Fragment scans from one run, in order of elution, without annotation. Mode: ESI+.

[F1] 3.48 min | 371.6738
70.071:293 83.066:94 84.050:256 84.086:108 86.102:586 93.050:78 102.059:97 110.076:999 111.060:157 116.075:141 120.085:490 121.048:182 125.022:82 127.035:79 130.067:80 130.093:82 132.107:112 139.054:147 142.036:128 143.121:168 153.070:471 170.030:81 170.096:172 171.027:96 181.064:177 181.102:151 197.132:192 209.095:78 215.053:98 215.144:167 217.137:879 218.142:155 232.078:92 233.165:82 243.137:141 245.130:359

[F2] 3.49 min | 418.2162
70.071:117 84.050:133 84.088:118 86.101:595 110.076:254 116.076:141 120.085:289 129.107:183 130.069:581 130.091:221 132.085:415 132.106:168 134.065:99 135.059:103 136.078:163 141.106:107 142.070:102 143.121:230 145.102:138 147.117:137 157.138:96 159.096:999 160.097:144 170.064:728 177.106:206 183.152:103 187.148:534 189.129:106 201.127:111 215.142:207 221.094:156 239.108:113 257.122:97 263.141:129 289.146:187 415.269:127

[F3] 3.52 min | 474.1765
70.072:19 72.087:20 84.051:10 86.102:76 102.059:16 110.076:16 120.086:26 132.106:31 136.080:20 142.127:13 143.124:11 147.117:10 169.136:10 183.116:14 185.170:23 187.114:13 187.148:157 188.152:14 197.133:45 200.142:21 201.125:13 206.121:46 207.124:13 213.165:17 215.142:46 229.122:19 229.162:16 236.133:17 243.137:82 261.147:10 263.146:14 265.102:12 455.253:14 472.153:35 472.284:34 474.177:999

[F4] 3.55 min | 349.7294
70.071:136 86.102:605 91.060:121 103.058:89 105.075:91 107.056:124 110.077:166 120.085:999 121.088:96 129.108:96 130.072:83 130.090:219 133.105:87 136.081:112 141.108:109 145.105:75 146.064:119 146.102:128 147.116:212 149.064:102 156.105:225 157.138:140 159.093:102 174.130:90 183.154:333 191.122:167 192.143:271 201.127:414 202.116:102 211.149:135 228.050:229 247.088:80 249.105:91 253.200:81 260.196:112 321.125:91

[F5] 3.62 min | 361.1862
86.102:39 120.086:52 289.166:999 290.167:107 361.186:671

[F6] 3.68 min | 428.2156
70.072:272 84.050:113 84.086:146 86.102:626 110.077:999 115.044:141 116.074:161 120.085:880 123.121:284 130.090:174 136.081:266 147.119:153 156.081:133 159.068:340 159.095:292 159.119:234 173.133:401 187.109:123 209.104:130 213.093:118 216.126:817 217.108:195 217.136:770 232.080:316 233.166:141 234.123:140 245.131:454 273.124:219 298.220:117 406.125:219 407.208:121 425.214:244 425.250:162 426.160:142 426.236:140 426.259:177

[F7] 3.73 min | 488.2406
86.102:64 108.049:82 120.085:83 122.065:128 126.059:96 138.059:188 148.043:34 166.054:999 166.090:33 167.057:100 170.121:80 295.169:105 341.172:31 488.241:265

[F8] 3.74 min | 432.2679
72.087:125 84.086:81 86.102:576 110.075:129 120.086:179 129.106:162 130.071:98 130.090:194 136.080:999 137.082:97 143.122:67 147.117:278 159.096:250 170.066:79 173.133:125 185.172:61 187.112:225 188.075:91 199.185:80 201.127:75 215.106:237 216.123:93 228.067:292 233.095:78 249.166:146 251.107:144 260.201:198 263.140:64 273.128:166 279.101:385 328.188:92 373.281:68 378.169:154 392.190:68 429.250:130 430.251:63

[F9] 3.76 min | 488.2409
86.102:99 102.059:39 108.049:63 120.086:82 122.064:138 126.060:101 138.059:210 148.045:34 159.097:40 166.054:999 166.090:34 167.057:113 170.122:71 199.183:34 201.128:37 243.091:41 295.167:124 341.174:31 488.241:240

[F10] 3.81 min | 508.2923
70.071:294 84.086:330 86.102:632 102.060:205 110.076:446 115.090:299 116.075:206 120.085:999 129.107:366 136.079:706 143.086:627 156.083:264 159.096:310 173.133:273 183.154:259 184.077:272 185.134:210 187.148:210 188.038:247 201.128:395 202.111:230 214.121:341 215.140:503 229.158:405 233.167:213 243.136:378 247.114:266 249.126:190 249.160:195 260.059:207 273.170:234 277.123:326 295.169:209 331.211:469 357.226:677 434.188:206

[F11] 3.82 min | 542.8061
70.072:185 72.087:342 86.102:598 116.074:303 120.086:999 129.107:237 132.107:177 136.079:421 147.117:188 156.081:164 159.096:200 159.118:171 162.059:162 171.153:865 183.152:221 187.148:445 199.114:196 199.149:365 201.127:215 211.148:177 215.142:391 221.096:215 233.156:682 235.113:186 239.178:299 243.138:259 244.092:185 263.141:275 267.176:180 279.136:223 280.139:242 290.114:169 300.157:226 316.173:176 383.180:196 541.302:184

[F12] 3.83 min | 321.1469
84.086:69 86.102:122 95.090:58 105.073:71 107.054:46 110.076:159 119.089:40 120.086:122 130.067:71 133.103:82 134.062:47 136.081:53 144.048:49 146.066:62 149.067:57 159.121:62 162.059:999 163.062:79 164.074:83 167.074:42 175.082:45 180.106:69 188.074:54 190.050:55 190.125:48 204.093:40 204.142:45 217.123:41 228.151:46 233.118:51 240.115:48 243.093:87 255.111:44 256.098:46 269.187:51 275.144:54

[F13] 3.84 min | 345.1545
72.088:72 86.101:135 107.088:31 110.077:59 120.086:111 121.068:44 123.045:34 130.077:36 133.104:43 146.104:36 147.121:76 149.100:52 159.120:45 161.101:39 166.090:81 173.137:32 184.099:64 201.067:34 202.169:48 207.121:31 210.154:33 213.105:32 215.123:47 223.149:34 230.043:37 273.133:880 274.134:102 281.093:46 282.100:37 283.065:34 287.150:145 299.106:96 309.087:69 327.070:33 327.100:121 345.153:999

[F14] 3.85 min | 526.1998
86.102:40 110.075:41 116.077:13 117.058:17 120.085:48 129.106:16 130.090:14 136.080:39 147.118:16 155.086:17 156.080:18 159.096:16 169.138:17 170.086:12 197.136:14 200.095:21 215.142:12 218.106:208 219.109:28 228.090:15 245.117:17 257.143:25 268.167:12 285.139:16 302.154:14 307.148:16 313.174:14 331.187:46 350.176:15 352.077:15 407.331:19 468.157:18 481.262:14 523.267:20 524.181:14 526.201:999

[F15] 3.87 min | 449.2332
72.087:40 86.102:199 110.075:129 116.076:40 120.086:197 121.105:38 130.070:154 132.087:51 132.106:39 136.079:61 143.121:109 144.102:39 145.106:54 147.119:57 156.084:39 157.137:40 159.096:332 159.120:50 160.100:49 170.065:116 173.133:81 180.105:99 185.134:40 187.091:80 188.077:44 200.146:74 216.103:46 227.157:67 260.143:61 272.178:181 273.180:47 377.218:999 378.219:186 430.130:39 447.200:42 449.238:960

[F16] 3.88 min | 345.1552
72.087:69 84.088:94 86.102:161 91.059:133 110.077:171 120.087:77 123.049:63 123.085:59 131.093:71 133.105:89 137.063:69 144.085:107 145.107:109 147.051:63 147.122:151 151.078:59 155.123:63 166.088:75 213.134:73 224.103:54 230.049:64 251.086:100 255.110:56 273.133:999 274.141:71 281.091:90 287.153:148 291.078:69 299.108:93 300.104:80 309.090:182 327.100:148 329.196:69 343.154:59 343.220:59 345.156:974

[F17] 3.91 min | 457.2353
70.071:61 86.102:169 107.054:246 110.075:42 116.076:47 120.085:63 121.069:45 125.111:45 126.096:353 127.098:31 130.090:40 136.080:32 143.122:121 144.106:331 145.108:31 149.063:38 156.081:33 159.097:53 180.107:51 183.153:49 187.148:98 199.184:127 206.121:999 207.123:115 211.149:37 227.179:51 229.158:440 230.163:65 291.174:155 292.159:255 293.161:55 309.185:466 310.188:109 455.268:32 455.294:32 457.233:65

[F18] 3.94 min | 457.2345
70.071:143 84.087:65 86.101:325 107.054:272 110.075:146 116.075:117 120.086:159 126.096:324 130.070:76 130.091:140 134.064:53 136.080:70 143.122:91 144.106:226 149.065:61 173.135:137 180.105:123 183.153:155 185.171:52 187.147:130 199.184:173 201.128:52 206.122:999 207.122:120 211.149:101 215.142:82 227.178:84 229.158:527 269.131:56 291.174:189 292.155:196 309.183:517 310.186:145 454.289:55 455.229:94 457.237:77

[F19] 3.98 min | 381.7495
86.101:269 103.059:78 105.074:39 116.073:52 120.086:999 121.089:124 123.097:32 130.092:48 133.101:42 136.082:34 156.116:91 158.098:66 159.095:45 169.136:36 171.123:32 175.123:177 176.110:245 180.106:30 183.154:40 186.095:67 187.148:188 197.132:55 199.184:133 200.187:44 215.141:91 221.132:78 227.179:66 231.117:34 271.179:139 288.205:53

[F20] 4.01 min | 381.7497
86.102:311 93.075:59 103.060:68 105.075:51 110.076:130 120.085:999 121.088:123 121.106:47 123.096:47 129.073:50 130.070:103 130.094:83 133.105:60 142.126:56 147.121:54 158.097:110 159.098:50 169.137:62 175.092:63 175.125:166 176.112:205 177.058:55 186.095:58 187.148:252 188.147:49 199.184:238 200.183:60 201.100:69 215.142:131 221.132:123 227.180:77 271.180:118 288.207:75 338.226:87 365.236:48 379.204:83

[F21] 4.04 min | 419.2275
86.102:47 120.086:47 130.070:48 147.119:31 159.097:42 180.104:37 347.206:999 348.209:150 376.111:32 394.121:51 419.228:927

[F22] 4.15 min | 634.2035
518.226:34 522.250:42 534.221:167 535.224:43 536.237:999 537.239:369 538.237:94 554.248:83

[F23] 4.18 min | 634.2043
518.228:34 522.248:38 534.222:109 535.225:35 536.237:999 537.239:338 538.239:87 554.247:87 555.250:30

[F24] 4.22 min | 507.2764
86.102:62 109.106:35 111.048:35 123.086:49 126.027:138 133.104:31 136.076:37 137.065:36 137.100:87 144.107:33 147.121:57 149.062:31 159.123:40 171.122:39 175.153:79 180.105:45 185.137:42 193.160:34 203.150:50 213.166:54 221.158:81 251.142:44 295.162:37 297.186:46 346.173:39 351.189:43 381.278:59 382.183:31 382.264:234 383.261:71 435.259:645 436.264:131 500.221:42 505.240:42 505.308:67 507.279:999

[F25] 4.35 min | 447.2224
86.103:36 110.077:61 120.085:60 136.066:32 138.098:28 147.123:37 149.099:41 156.080:33 159.120:43 161.137:29 173.137:36 201.131:31 228.050:29 247.088:34 251.179:43 253.196:30 259.120:30 271.209:42 317.161:44 317.196:87 318.204:30 324.148:68 325.158:33 349.174:42 369.067:166 369.198:39 375.201:945 376.204:270 377.208:60 387.075:207 389.218:61 444.252:36 445.255:92 447.221:999

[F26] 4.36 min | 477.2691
229.080:24 247.087:25 351.187:91 352.190:40 369.199:56 405.248:778 406.252:187 407.254:24 451.173:25 475.273:24 477.268:999

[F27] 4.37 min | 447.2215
81.073:80 86.102:133 104.056:83 105.078:58 109.069:60 110.075:142 120.084:178 126.095:59 131.092:58 133.038:57 136.067:187 137.066:57 146.035:91 147.119:60 150.063:116 156.082:175 180.106:60 221.085:60 228.051:72 269.173:75 271.209:89 294.244:81 317.199:81 324.149:85 325.153:68 351.190:89 369.068:194 375.201:999 376.205:179 387.078:281 395.294:60 404.293:67 444.269:107 445.220:74 445.261:95 447.220:874

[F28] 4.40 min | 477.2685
86.101:24 107.090:23 110.076:30 120.085:48 126.028:27 156.081:36 229.077:27 247.087:48 271.122:35 333.177:39 351.187:150 352.189:47 369.198:93 387.208:30 405.249:741 406.251:177 407.259:32 433.159:56 451.171:51 462.263:26 475.269:36 477.269:999

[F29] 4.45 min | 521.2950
86.102:17 116.076:21 120.084:42 130.089:19 135.085:21 139.117:17 147.121:17 157.105:21 159.122:22 173.137:24 197.133:17 255.178:21 343.168:17 351.187:26 355.191:17 391.225:17 449.273:549 450.277:159 451.278:24 518.307:24 519.296:56 521.295:999

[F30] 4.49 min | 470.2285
110.076:102 156.081:118 164.076:33 261.126:63 345.146:999 346.149:231 347.153:37 351.186:53 367.180:33 369.195:50 422.304:34 468.307:136

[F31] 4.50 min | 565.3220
86.102:39 100.082:31 116.075:32 120.085:28 127.091:43 137.064:45 147.121:21 159.094:28 159.121:25 177.058:17 213.164:33 215.141:21 216.142:19 229.156:21 234.151:25 258.163:23 259.118:21 259.167:165 260.169:24 286.158:33 311.177:145 312.177:34 339.169:17 372.249:20 443.214:36 471.310:23 489.317:17 493.298:350 494.303:97 536.236:34 545.339:18 549.338:20 562.303:41 562.339:56 563.352:261 565.319:999

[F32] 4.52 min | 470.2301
110.076:31 156.081:45 303.052:318 304.057:36 327.138:30 345.147:999 346.151:214 351.185:34 468.304:57

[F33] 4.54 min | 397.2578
95.052:54 105.076:65 109.105:47 119.079:53 120.085:80 121.102:46 131.075:171 133.107:59 135.121:49 143.089:80 145.068:76 145.102:44 147.122:48 159.084:47 161.136:51 163.153:53 173.136:45 182.123:66 185.139:44 215.147:43 225.158:46 230.052:67 235.100:42 238.148:44 271.169:56 284.133:68 329.194:152 337.075:50 337.202:44 346.087:97 351.251:70 377.229:170 379.255:63 395.165:91 395.242:999 397.257:770

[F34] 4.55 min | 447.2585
110.076:49 124.081:93 140.111:65 253.198:33 351.190:32 375.238:999 376.240:231 445.258:33 447.259:878

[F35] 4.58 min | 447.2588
110.075:51 124.080:56 134.031:28 136.067:44 140.112:36 156.081:55 159.120:28 165.096:27 253.193:39 271.208:41 291.201:32 351.187:42 369.196:35 375.237:859 376.241:160 377.247:38 389.256:63 445.258:67 447.259:999

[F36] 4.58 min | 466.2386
86.101:141 110.075:98 112.080:120 120.084:60 123.049:56 124.117:98 136.066:97 139.056:62 145.105:57 156.079:151 159.121:59 160.085:210 165.060:59 166.091:74 169.138:187 172.118:91 180.104:63 181.137:429 182.089:54 182.139:71 197.135:66 209.135:83 225.163:999 226.168:158 253.159:195 253.193:54 273.166:141 279.173:208 303.052:814 304.058:138 320.085:67 345.147:390 420.284:69 422.306:54 463.240:81 464.285:111

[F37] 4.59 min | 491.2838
86.101:32 120.085:48 159.120:23 233.168:39 247.089:22 351.186:107 369.198:140 370.201:22 387.210:31 419.264:712 420.266:173 421.272:30 489.318:51 491.285:999

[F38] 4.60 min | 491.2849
120.085:32 233.170:30 351.188:70 369.200:73 387.210:34 419.264:918 420.267:188 489.321:38 491.285:999

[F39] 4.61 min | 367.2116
93.076:60 95.092:90 107.090:77 109.105:54 110.070:63 119.090:69 120.088:74 135.088:60 135.121:56 136.082:59 143.091:57 147.120:74 157.104:101 173.136:56 210.149:94 245.104:56 263.087:124 349.202:69 365.202:88 367.211:999

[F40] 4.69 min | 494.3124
109.105:99 133.070:145 134.066:101 136.080:147 157.069:109 161.065:113 165.058:122 174.095:176 182.085:134 192.106:184 203.076:128 204.144:131 227.148:94 241.162:110 245.157:721 246.161:108 258.188:577 259.193:145 277.219:181 287.166:999 288.171:175 304.193:204 305.191:221 312.199:385 313.187:140 330.210:331 349.175:120 367.134:94 376.214:96 395.262:140 412.287:112 419.265:321 430.296:177 462.270:113 491.284:494 492.288:297

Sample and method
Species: Mus musculus
Acquired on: impact
Sample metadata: time: day 0 post-infection; material: feces; extract: 50% methanol; method: LC-MS C18 positive ESI, maXis Impact; treatment: uninfected control; latitude and longitude as deposited: 32.84 N, 117.26 W; infection phase: pre; health: healthy
Accession: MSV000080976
